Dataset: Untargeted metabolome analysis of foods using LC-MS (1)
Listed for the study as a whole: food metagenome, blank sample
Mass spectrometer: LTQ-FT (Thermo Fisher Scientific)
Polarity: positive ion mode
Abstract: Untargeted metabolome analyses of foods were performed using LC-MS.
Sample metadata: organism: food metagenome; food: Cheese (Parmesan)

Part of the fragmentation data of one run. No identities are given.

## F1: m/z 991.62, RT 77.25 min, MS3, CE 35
381.3288: 299, 766.3896: 466, 773.8125: 575, 787.8409: 603, 814.3956: 357
815.4574: 375, 829.3810: 360, 854.7740: 458, 855.6837: 759, 884.0419: 542
884.6504: 999, 924.2722: 348, 951.4612: 431, 973.1677: 338

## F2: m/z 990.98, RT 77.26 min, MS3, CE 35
454.7653: 214, 692.0209: 172, 706.0825: 305, 778.6155: 289, 784.9659: 224
802.1057: 249, 854.6726: 278, 875.6556: 286, 915.1405: 370, 923.2589: 707
923.9723: 320, 939.5297: 515, 951.6545: 999, 952.7367: 190

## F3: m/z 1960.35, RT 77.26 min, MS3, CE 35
1872.7361: 294, 1873.7429: 275, 1886.2234: 243, 1887.7256: 152, 1906.2473: 437
1911.9749: 186, 1914.0696: 306, 1922.0266: 169, 1924.6697: 242, 1928.9651: 182
1938.9436: 999, 1939.7117: 424, 1945.8833: 253, 1954.8567: 361

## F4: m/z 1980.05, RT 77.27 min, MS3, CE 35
1830.0037: 577, 1869.9377: 547, 1881.2673: 249, 1888.8562: 254, 1904.6985: 268
1910.7649: 405, 1921.2893: 209, 1962.4050: 226, 1964.0918: 578, 1969.0808: 999
1970.2703: 224, 1971.1531: 210, 1972.1494: 556, 1974.0601: 701

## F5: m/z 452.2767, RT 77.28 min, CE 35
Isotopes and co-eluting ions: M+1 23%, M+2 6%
265.2097: 34, 311.3420: 523, 391.0725: 45, 434.2666: 999

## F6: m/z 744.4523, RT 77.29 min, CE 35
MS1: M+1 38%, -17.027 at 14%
269.0363: 30, 297.1749: 39, 313.0067: 63, 338.9495: 24, 431.2832: 32
441.3643: 31, 446.1961: 25, 489.5103: 47, 595.2507: 42, 621.3852: 39
623.3602: 39, 639.5462: 31, 683.5933: 41, 727.2411: 999

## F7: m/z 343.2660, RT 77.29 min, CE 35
307.2591: 39, 325.2421: 999

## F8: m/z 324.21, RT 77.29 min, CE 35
212.0073: 21, 268.1668: 999

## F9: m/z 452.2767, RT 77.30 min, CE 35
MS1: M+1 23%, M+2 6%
215.9771: 35, 311.2102: 209, 312.3068: 370, 338.3504: 26, 382.4149: 164
391.6657: 88, 392.3716: 37, 434.4616: 271, 435.3331: 999, 437.4696: 111

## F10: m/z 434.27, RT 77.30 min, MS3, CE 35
156.2005: 49, 168.0301: 82, 229.1064: 27, 263.1242: 36, 280.3346: 70
354.2627: 156, 390.5864: 126, 391.2609: 999, 406.3549: 23, 416.8161: 94

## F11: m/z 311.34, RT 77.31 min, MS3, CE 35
105.0060: 153, 106.8908: 311, 108.8145: 143, 111.0778: 193, 117.0656: 143
123.0914: 252, 135.0602: 565, 146.9735: 265, 149.0673: 999, 153.1568: 151
165.0790: 168, 177.3406: 402, 219.1999: 845, 263.3455: 148

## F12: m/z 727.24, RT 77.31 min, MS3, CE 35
206.9242: 232, 220.5808: 110, 235.3010: 274, 245.2371: 146, 254.8078: 188
292.4824: 237, 297.8426: 171, 312.9434: 119, 352.9899: 137, 518.7518: 575
533.5076: 410, 595.5430: 239, 683.5373: 999, 685.2900: 632

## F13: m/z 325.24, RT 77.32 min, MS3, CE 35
95.1797: 84, 107.1322: 116, 123.1155: 130, 137.2526: 132, 147.2112: 73
168.9029: 73, 186.9263: 109, 193.0213: 89, 197.3143: 172, 211.1772: 187
222.9020: 165, 247.2598: 262, 279.0513: 81, 307.2263: 999

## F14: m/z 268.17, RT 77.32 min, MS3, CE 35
212.1309: 999, 252.2079: 85, 252.9645: 21

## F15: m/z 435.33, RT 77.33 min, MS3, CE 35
154.8968: 45, 220.5124: 74, 237.1564: 109, 238.4145: 165, 252.3582: 131
297.4957: 34, 337.4634: 25, 365.4277: 54, 375.6074: 90, 391.3046: 131
392.2333: 999, 397.5796: 27, 398.2659: 41, 417.1686: 319

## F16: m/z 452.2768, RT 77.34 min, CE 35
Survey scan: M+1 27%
311.2908: 552, 391.1192: 83, 434.2116: 999

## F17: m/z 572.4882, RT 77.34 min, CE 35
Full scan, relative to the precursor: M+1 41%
299.2396: 170, 327.2925: 568, 355.3333: 181, 383.3503: 347, 411.3912: 302
439.5090: 999, 457.1780: 21, 501.9894: 33, 510.1002: 22, 528.4140: 21
531.0256: 29, 554.3120: 106

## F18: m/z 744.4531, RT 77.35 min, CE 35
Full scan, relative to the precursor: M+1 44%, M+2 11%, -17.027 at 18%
239.2899: 40, 251.1188: 27, 265.0451: 25, 269.0171: 44, 309.2766: 32
312.7937: 43, 343.2557: 45, 397.3598: 36, 401.0128: 32, 491.3630: 24
621.4601: 39, 623.3659: 54, 639.4743: 32, 727.3077: 999

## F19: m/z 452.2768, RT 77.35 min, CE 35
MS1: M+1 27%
311.3572: 484, 387.3437: 25, 392.3112: 63, 393.4412: 27, 408.4491: 51
409.0757: 45, 430.1577: 43, 434.2975: 694, 435.2577: 999, 436.3681: 44

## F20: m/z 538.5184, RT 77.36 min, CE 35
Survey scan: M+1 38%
420.4540: 137, 434.9009: 132, 449.4163: 108, 493.2414: 81, 494.3953: 137
520.4587: 999, 521.2270: 141, 521.9550: 109

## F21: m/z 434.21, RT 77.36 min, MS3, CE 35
154.7324: 69, 237.1230: 189, 293.2277: 33, 391.1125: 999, 398.3490: 110
405.0558: 162, 416.3680: 118

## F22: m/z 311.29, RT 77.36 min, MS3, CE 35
91.2563: 201, 97.0486: 125, 108.8977: 103, 117.1165: 106, 121.1090: 131
133.0845: 344, 134.6530: 158, 135.2732: 372, 149.1359: 129, 163.2326: 393
167.2416: 119, 219.3188: 221, 235.0438: 157, 237.2140: 999

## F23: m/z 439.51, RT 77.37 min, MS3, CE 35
154.9648: 908, 183.0879: 547, 211.1122: 113, 239.3961: 417, 361.5943: 999
421.4249: 218

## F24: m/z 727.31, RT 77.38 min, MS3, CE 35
262.5796: 196, 268.9310: 102, 313.0718: 283, 343.2231: 236, 358.9319: 124
367.0260: 240, 397.0760: 159, 445.3357: 192, 463.4468: 112, 535.0634: 115
559.3957: 157, 576.9456: 223, 623.3820: 195, 683.6597: 999

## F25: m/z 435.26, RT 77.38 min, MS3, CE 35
139.2651: 124, 220.4269: 34, 237.2769: 82, 281.2072: 85, 337.3350: 96
389.3729: 44, 391.1258: 160, 392.1992: 999, 406.8283: 136, 417.1989: 191

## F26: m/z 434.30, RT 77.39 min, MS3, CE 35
236.9261: 343, 280.2490: 560, 324.6495: 300, 391.5703: 999

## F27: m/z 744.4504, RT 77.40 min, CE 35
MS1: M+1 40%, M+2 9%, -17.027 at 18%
269.3113: 30, 299.1863: 21, 353.1171: 37, 357.2137: 40, 427.3409: 33
491.1984: 26, 519.8483: 28, 551.1266: 69, 610.4511: 22, 621.2878: 25
727.3340: 999

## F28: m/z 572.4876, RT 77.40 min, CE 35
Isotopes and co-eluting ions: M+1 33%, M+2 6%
267.2855: 29, 299.2803: 174, 307.3494: 22, 327.3607: 602, 355.2949: 289
383.4517: 282, 411.4224: 260, 439.4632: 999, 473.2551: 53, 490.2828: 30
514.9919: 49, 523.2308: 26, 554.1158: 59

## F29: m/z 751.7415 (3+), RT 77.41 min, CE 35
991.1234: 231, 1852.7751: 170, 1888.8334: 325, 1947.3668: 999, 1949.9291: 206
1955.5868: 778, 1974.9366: 531, 1979.9373: 427, 1991.1324: 364, 1992.6310: 693
1993.5602: 290, 1995.8834: 219, 1997.2684: 818, 1999.8445: 740

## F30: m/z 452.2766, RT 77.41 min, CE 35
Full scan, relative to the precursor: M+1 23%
311.2753: 398, 382.8377: 24, 391.1536: 60, 392.2249: 20, 434.2070: 999
435.3417: 479

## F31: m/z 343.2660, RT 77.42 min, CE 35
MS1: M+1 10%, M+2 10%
297.3085: 129, 307.3531: 21, 325.3418: 999

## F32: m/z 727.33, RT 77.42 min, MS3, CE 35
251.0322: 522, 264.9625: 600, 269.3417: 681, 295.6610: 748, 308.9926: 847
339.1314: 520, 403.2277: 501, 419.0771: 663, 443.2724: 587, 535.5109: 423
595.5684: 812, 621.5027: 530, 639.4688: 331, 683.3217: 999

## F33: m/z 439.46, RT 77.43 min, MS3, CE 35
410.4651: 999

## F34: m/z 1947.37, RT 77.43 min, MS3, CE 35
1793.8494: 202, 1865.2495: 45, 1869.3086: 94, 1886.9692: 74, 1889.6025: 51
1904.2996: 51, 1917.8928: 999, 1919.0168: 82, 1920.5115: 97, 1921.8301: 352
1932.7058: 45, 1935.7922: 145, 1936.8562: 60, 1947.3870: 201

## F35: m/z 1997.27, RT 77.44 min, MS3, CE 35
1905.8521: 257, 1917.5215: 246, 1946.8713: 499, 1954.5049: 999, 1955.4451: 393
1957.3210: 283, 1961.8909: 465, 1965.9050: 281, 1967.3311: 317, 1972.2058: 323
1986.4058: 256, 1990.3059: 360, 1992.7925: 226, 1994.1650: 304

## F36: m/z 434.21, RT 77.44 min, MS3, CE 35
147.2375: 47, 236.9844: 51, 311.2286: 43, 326.5058: 94, 391.2420: 999

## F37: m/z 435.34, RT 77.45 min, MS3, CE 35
238.1767: 94, 280.7325: 266, 330.8242: 146, 391.6678: 477, 392.3582: 999
418.1917: 579

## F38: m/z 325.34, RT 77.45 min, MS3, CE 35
131.0817: 92, 150.9775: 135, 168.9287: 83, 171.1618: 144, 183.2116: 196
185.1902: 180, 197.0580: 117, 211.0100: 130, 225.1412: 93, 247.2930: 581
261.2576: 101, 289.2288: 95, 297.2350: 289, 307.3141: 999

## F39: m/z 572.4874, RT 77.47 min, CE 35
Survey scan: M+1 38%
299.2844: 143, 327.3081: 628, 355.4193: 108, 383.4122: 436, 408.2828: 22
411.4008: 400, 439.4501: 999, 467.5558: 24, 503.8391: 45, 554.5972: 67
555.5212: 22, 563.0158: 26

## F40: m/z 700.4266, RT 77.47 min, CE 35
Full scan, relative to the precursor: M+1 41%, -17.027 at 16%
277.2562: 28, 299.2380: 23, 353.1595: 34, 383.0951: 34, 397.1444: 21
419.0894: 41, 489.4287: 31, 535.9666: 23, 578.8552: 30, 595.5665: 61
639.2432: 24, 664.4332: 26, 682.8022: 49, 683.4471: 999

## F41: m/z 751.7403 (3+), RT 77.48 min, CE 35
991.2079: 999, 1093.3328: 196, 1773.3562: 168, 1920.1995: 242, 1925.1666: 542
1936.8651: 311, 1947.9462: 468, 1968.5090: 220, 1972.2655: 229, 1974.8744: 812
1985.6124: 463, 1991.4288: 325, 1992.8202: 854, 1995.4779: 205

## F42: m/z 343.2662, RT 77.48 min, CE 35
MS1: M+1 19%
297.3109: 97, 307.2217: 25, 325.3545: 999

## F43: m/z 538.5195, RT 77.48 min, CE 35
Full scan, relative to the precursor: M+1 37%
315.3135: 22, 353.2391: 22, 430.4907: 73, 438.2411: 31, 440.3120: 38
451.2632: 35, 455.8686: 25, 479.3543: 67, 481.1917: 37, 492.3043: 29
502.5733: 31, 520.5334: 999, 521.4272: 57

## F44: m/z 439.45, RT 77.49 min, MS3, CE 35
157.7303: 835, 210.9377: 999

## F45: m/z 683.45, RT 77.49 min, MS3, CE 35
251.2359: 359, 313.2385: 305, 353.0056: 169, 377.6313: 387, 401.0126: 236
402.9232: 229, 429.3543: 309, 447.2742: 175, 480.7299: 250, 535.5359: 228
551.3809: 166, 579.3893: 174, 639.4061: 999, 665.1852: 271

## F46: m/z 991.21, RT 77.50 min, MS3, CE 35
599.2523: 213, 736.5723: 154, 753.3806: 210, 764.5906: 152, 766.5837: 151
771.1130: 279, 773.6439: 158, 787.5947: 999, 854.9800: 708, 876.0002: 312
884.3986: 484, 909.5437: 336, 923.6047: 487, 951.5972: 197

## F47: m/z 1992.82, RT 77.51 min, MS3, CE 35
1899.1953: 264, 1900.7561: 171, 1904.9329: 430, 1912.9922: 264, 1932.5471: 475
1935.6643: 542, 1949.4021: 280, 1956.9421: 231, 1966.6387: 353, 1970.1672: 999
1972.9294: 229, 1974.2520: 177, 1979.4705: 681, 1987.3345: 694

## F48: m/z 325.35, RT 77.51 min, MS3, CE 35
123.0812: 84, 128.9016: 90, 154.8764: 101, 171.1328: 102, 183.1303: 110
211.1353: 89, 215.1602: 72, 225.0679: 197, 243.1100: 92, 247.2293: 364
269.0668: 135, 280.2146: 74, 297.0494: 126, 307.3598: 999

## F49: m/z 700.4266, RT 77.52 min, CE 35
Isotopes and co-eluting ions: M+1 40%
269.3182: 21, 295.9806: 27, 491.5244: 29, 507.4231: 34, 511.7137: 21
550.9636: 62, 566.6656: 51, 588.4883: 28, 611.1371: 40, 639.2095: 41
683.3661: 999

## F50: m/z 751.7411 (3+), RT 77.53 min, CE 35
991.0273: 420, 991.7063: 368, 1955.6830: 151, 1974.1498: 230, 1977.6310: 162
1979.5511: 145, 1982.5750: 999, 1984.8552: 444, 1987.2845: 310, 1989.2830: 164
1989.9324: 248, 1992.6818: 203, 1993.7146: 185, 1995.9615: 235

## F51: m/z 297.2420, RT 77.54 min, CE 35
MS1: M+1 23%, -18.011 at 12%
237.2022: 21, 239.1172: 45, 261.1686: 40, 279.1940: 999

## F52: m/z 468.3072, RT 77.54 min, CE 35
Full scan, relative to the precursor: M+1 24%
159.0891: 31, 184.1988: 999, 243.2151: 127, 253.2956: 49, 394.9079: 75
439.7783: 44, 450.3507: 991, 451.4049: 24

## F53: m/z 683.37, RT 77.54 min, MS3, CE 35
220.7686: 615, 264.9138: 460, 269.1639: 931, 295.1499: 614, 297.0418: 150
312.9789: 615, 342.8109: 227, 401.1426: 242, 419.2926: 314, 543.1216: 999
577.5853: 190, 579.5628: 484, 594.6500: 386, 595.5433: 464

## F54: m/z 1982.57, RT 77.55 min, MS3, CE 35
1838.9387: 166, 1880.7146: 80, 1907.7581: 311, 1922.0320: 462, 1929.3040: 109
1945.9417: 81, 1949.7854: 97, 1953.9792: 57, 1959.3240: 154, 1964.3921: 208
1965.4114: 199, 1971.4895: 407, 1972.9060: 176, 1980.1968: 999

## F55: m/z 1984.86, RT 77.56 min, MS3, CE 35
1856.4741: 64, 1917.8181: 181, 1918.5737: 82, 1922.6033: 64, 1949.5237: 999
1951.3640: 645, 1953.6858: 126, 1955.3650: 881, 1960.1785: 70, 1962.2683: 75
1969.7456: 286, 1976.5518: 62, 1977.6033: 210, 1982.6914: 72

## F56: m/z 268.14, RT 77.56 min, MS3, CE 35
212.1639: 999, 252.1788: 123

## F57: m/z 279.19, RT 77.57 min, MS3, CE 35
108.8874: 80, 135.2307: 49, 159.0488: 52, 161.2862: 84, 165.0584: 56
169.0812: 53, 176.5602: 65, 179.0882: 71, 186.4879: 69, 187.1978: 87
221.1669: 132, 237.0312: 64, 243.3134: 257, 261.2745: 999

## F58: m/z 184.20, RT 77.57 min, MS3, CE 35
71.0005: 55, 86.1060: 999, 124.9001: 160

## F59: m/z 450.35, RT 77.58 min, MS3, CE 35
193.1628: 47, 307.0699: 78, 343.9911: 22, 391.3565: 999

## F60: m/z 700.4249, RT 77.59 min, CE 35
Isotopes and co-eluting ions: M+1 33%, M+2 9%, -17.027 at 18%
265.1091: 51, 269.0265: 34, 313.3063: 42, 397.2920: 29, 427.4637: 37
445.2443: 25, 577.1945: 48, 595.3067: 45, 639.1944: 34, 665.0012: 53
668.0746: 20, 682.7939: 103, 683.4048: 999

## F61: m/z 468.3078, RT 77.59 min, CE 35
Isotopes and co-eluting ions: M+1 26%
183.9841: 776, 353.2473: 23, 449.6839: 23, 450.4482: 999, 451.3637: 21

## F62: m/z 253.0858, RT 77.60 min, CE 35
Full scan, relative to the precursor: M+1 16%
122.9070: 29, 126.8970: 42, 128.9626: 58, 151.0252: 999, 152.0295: 59
167.2034: 34, 169.0395: 152, 192.2095: 44, 197.0293: 84, 211.0097: 77
211.9835: 30, 217.2129: 308, 225.1193: 191, 235.0881: 681

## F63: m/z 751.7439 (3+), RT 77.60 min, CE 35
649.8017: 138, 923.7150: 164, 990.8456: 738, 991.4647: 999, 992.1290: 334
1059.2793: 138, 1905.3816: 190, 1909.2405: 247, 1932.7380: 265, 1967.1752: 134
1971.3083: 127, 1983.4807: 261, 1987.3566: 136, 1990.0917: 189

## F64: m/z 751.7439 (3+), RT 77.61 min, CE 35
991.0237: 270, 1904.9667: 401, 1922.0154: 270, 1955.7288: 282, 1961.1725: 323
1962.8990: 277, 1966.5494: 482, 1972.9972: 306, 1980.0652: 861, 1990.7679: 500
1991.7777: 999, 1995.3402: 276, 1996.4164: 706, 1998.4218: 239

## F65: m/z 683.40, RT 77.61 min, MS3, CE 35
203.1283: 150, 269.0427: 119, 342.8852: 999, 397.4225: 197, 446.8755: 362
489.4012: 624, 597.3514: 400, 639.4954: 747, 664.9299: 765

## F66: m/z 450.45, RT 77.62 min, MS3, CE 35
162.8284: 80, 166.1464: 73, 267.5254: 95, 391.4261: 999, 392.2477: 87
441.9115: 42

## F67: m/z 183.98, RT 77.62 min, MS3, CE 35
59.9369: 507, 85.9239: 807, 124.9646: 999, 140.7571: 59, 165.8261: 730

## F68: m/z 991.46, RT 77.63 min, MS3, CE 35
541.9401: 137, 626.0383: 290, 631.8870: 240, 706.6614: 379, 773.5800: 412
785.1996: 213, 787.6044: 621, 846.2720: 159, 854.8684: 507, 883.9174: 345
884.6338: 755, 923.9636: 999, 939.9943: 357, 951.5554: 243

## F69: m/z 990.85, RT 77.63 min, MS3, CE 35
290.3913: 131, 388.5843: 207, 443.2773: 81, 651.6566: 280, 697.0188: 340
705.9907: 223, 773.4729: 245, 785.1650: 76, 787.8303: 80, 833.0648: 181
855.2086: 496, 884.1096: 328, 924.1407: 999, 939.5927: 450

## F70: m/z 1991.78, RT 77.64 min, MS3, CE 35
1906.4646: 83, 1921.1311: 270, 1934.5320: 105, 1951.9407: 71, 1954.8284: 118
1960.6592: 82, 1963.8967: 274, 1968.4062: 106, 1973.0566: 392, 1979.2366: 999
1980.4587: 119, 1982.1248: 494, 1984.9292: 238, 1990.0981: 215

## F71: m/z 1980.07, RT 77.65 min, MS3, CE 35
1865.3982: 124, 1867.1091: 76, 1901.2395: 142, 1907.8208: 62, 1913.2153: 50
1946.9004: 999, 1952.5637: 77, 1955.7485: 119, 1959.9873: 69, 1966.6963: 337
1967.7483: 148, 1970.4023: 82, 1972.7346: 51, 1974.7927: 62

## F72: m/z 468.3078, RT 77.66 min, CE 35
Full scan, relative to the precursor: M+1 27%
183.9597: 804, 450.4119: 999

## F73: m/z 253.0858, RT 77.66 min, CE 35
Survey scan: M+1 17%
123.0601: 62, 128.9237: 54, 129.8447: 25, 148.9401: 82, 151.0586: 999
165.1084: 114, 167.0048: 74, 171.1177: 24, 183.0946: 28, 185.0430: 25
197.0548: 69, 217.2467: 115, 235.2393: 567, 238.1265: 237

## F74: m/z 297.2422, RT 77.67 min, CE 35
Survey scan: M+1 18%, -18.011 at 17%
261.1322: 37, 279.2289: 999

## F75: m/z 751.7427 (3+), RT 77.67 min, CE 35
991.3329: 751, 992.1972: 108, 1852.2004: 76, 1899.8485: 75, 1931.7078: 999
1954.4401: 95, 1963.8727: 264, 1967.2874: 126, 1972.2406: 145, 1973.6825: 294
1975.8220: 218, 1987.8131: 90, 1989.9879: 183, 1997.3285: 77

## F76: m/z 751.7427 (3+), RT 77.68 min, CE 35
991.1304: 758, 1853.8551: 196, 1872.4294: 174, 1874.7853: 241, 1928.5104: 205
1930.9304: 229, 1956.9479: 175, 1959.3582: 225, 1969.9928: 635, 1971.4957: 842
1972.6129: 244, 1985.4318: 194, 1991.6327: 403, 1997.5286: 999

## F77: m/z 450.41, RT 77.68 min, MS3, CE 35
165.8176: 46, 255.1122: 73, 391.3403: 999

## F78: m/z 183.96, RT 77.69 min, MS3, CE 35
59.8104: 206, 86.0051: 999, 124.9701: 684, 166.2714: 73

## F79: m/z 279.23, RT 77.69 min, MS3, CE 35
95.0501: 66, 121.1679: 71, 122.9753: 108, 136.9943: 63, 165.1172: 61
187.1150: 60, 193.2085: 57, 195.1171: 52, 203.2739: 99, 209.0790: 80
237.1972: 48, 243.3144: 311, 251.2166: 54, 261.2330: 999

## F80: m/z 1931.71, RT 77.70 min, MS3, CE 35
1806.7737: 149, 1822.4290: 210, 1859.9973: 310, 1868.1565: 265, 1876.9810: 430
1887.5291: 105, 1892.3953: 197, 1893.5742: 148, 1901.6812: 408, 1907.7209: 96
1909.8745: 999, 1914.9221: 303, 1921.7314: 135, 1926.3875: 150

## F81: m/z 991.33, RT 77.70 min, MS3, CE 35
669.0970: 243, 706.0180: 202, 748.3809: 480, 766.7784: 461, 787.4376: 532
788.1141: 746, 842.1265: 892, 855.1356: 999, 855.9268: 631, 884.0815: 435
923.7065: 744, 952.8159: 252, 973.9785: 219, 975.4556: 473

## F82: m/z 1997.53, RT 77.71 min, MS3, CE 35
1874.7429: 173, 1914.7903: 155, 1921.0149: 321, 1925.9617: 165, 1931.5667: 123
1948.3984: 210, 1949.2104: 237, 1954.6760: 557, 1963.7749: 119, 1966.5959: 568
1983.1521: 999, 1987.4622: 387, 1993.3953: 205, 1994.4722: 578

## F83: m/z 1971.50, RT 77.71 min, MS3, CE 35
1861.4143: 122, 1865.5186: 203, 1894.4580: 400, 1928.5566: 89, 1930.0129: 456
1935.0281: 89, 1938.0273: 210, 1943.7021: 176, 1946.2834: 95, 1953.0159: 272
1958.9207: 390, 1963.3650: 999, 1964.9509: 102, 1965.9163: 682

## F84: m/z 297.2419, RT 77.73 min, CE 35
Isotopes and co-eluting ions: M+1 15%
261.3202: 48, 279.1977: 999

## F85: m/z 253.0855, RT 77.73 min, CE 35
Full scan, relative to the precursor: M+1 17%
128.9842: 148, 143.0984: 82, 151.0470: 999, 152.0214: 93, 169.0501: 70
178.0809: 90, 192.1935: 110, 197.1299: 70, 211.0983: 78, 217.2623: 297
225.1796: 243, 235.1701: 553, 237.9730: 154, 238.9512: 226

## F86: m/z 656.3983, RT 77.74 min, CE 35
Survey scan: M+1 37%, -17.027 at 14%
264.9055: 27, 269.0148: 28, 313.2693: 40, 535.1828: 40, 595.4034: 34
596.2794: 39, 639.2211: 999

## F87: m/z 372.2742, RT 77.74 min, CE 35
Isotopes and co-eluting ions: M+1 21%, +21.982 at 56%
261.1908: 24, 279.2310: 122, 297.2950: 60, 336.2664: 220, 354.1935: 999

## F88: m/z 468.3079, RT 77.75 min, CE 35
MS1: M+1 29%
178.8896: 54, 184.0315: 570, 185.0469: 182, 243.2065: 23, 338.2920: 33
399.0763: 49, 450.2195: 76, 451.4701: 999, 452.4073: 28

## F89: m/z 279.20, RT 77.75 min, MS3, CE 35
121.2079: 175, 137.0448: 76, 147.1120: 151, 149.1031: 88, 160.9963: 85
165.1499: 82, 167.0781: 77, 168.9254: 74, 177.1422: 68, 193.1232: 127
195.1370: 67, 222.9437: 75, 243.2377: 473, 261.2322: 999

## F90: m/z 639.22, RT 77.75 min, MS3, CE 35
193.1940: 170, 235.4315: 160, 251.1915: 999, 255.1530: 159, 265.1662: 295
269.0342: 245, 297.1626: 399, 353.2103: 121, 375.3120: 340, 422.6320: 170
445.3583: 174, 447.1303: 128, 551.2330: 171, 595.4851: 234

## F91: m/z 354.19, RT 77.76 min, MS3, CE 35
195.0720: 33, 233.2163: 61, 243.1238: 41, 261.2315: 312, 271.1810: 23
272.0239: 21, 279.1837: 600, 290.3959: 30, 297.3100: 79, 308.3365: 213
326.0001: 47, 336.3138: 999
